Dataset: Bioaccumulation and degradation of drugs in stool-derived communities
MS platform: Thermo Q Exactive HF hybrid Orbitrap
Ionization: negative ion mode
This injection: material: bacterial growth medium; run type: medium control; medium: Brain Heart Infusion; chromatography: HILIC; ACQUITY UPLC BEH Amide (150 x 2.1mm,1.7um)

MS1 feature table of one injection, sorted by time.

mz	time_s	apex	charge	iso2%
779.211	116	1.2e5	-	-
66.026	116	1.0e5	-	-
172.991	116	9.6e4	-	-
115.295	116	9.2e4	-	-
114.030	116	7.6e5	-	-
409.034	116	6.4e5	1	-
61.987	116	6.4e5	-	-
97.003	116	6.3e5	-	-
260.064	116	5.0e5	-	-
297.119	116	3.8e5	-	-
158.033	116	2.6e5	-	-
278.034	116	2.0e5	-	-
309.157	116	1.7e5	-	-
241.072	116	1.2e5	-	-
256.962	116	1.2e5	-	-
276.145	116	1.2e5	-	-
355.112	116	1.2e5	-	-
331.126	116	1.2e5	-	-
140.009	116	1.1e5	-	-
339.094	116	9.7e4	-	-
361.081	116	9.4e4	-	-
245.093	116	9.2e4	-	-
233.045	117	2.0e5	-	-
495.224	117	1.6e5	-	-
444.145	117	1.6e5	-	-
252.948	117	1.6e5	-	-
291.135	117	1.4e5	-	-
270.110	117	1.2e5	-	-
123.008	117	1.0e5	-	-
352.090	117	1.0e5	-	-
443.168	117	6.7e5	1	-
302.047	117	4.2e5	-	-
186.056	117	3.5e5	-	-
159.029	117	3.1e5	-	-
193.013	117	1.5e5	-	-
232.932	117	1.3e5	-	-
314.082	117	1.3e5	-	-
155.034	117	1.1e5	-	-
151.984	117	1.1e5	-	-
215.009	117	1.1e5	-	-
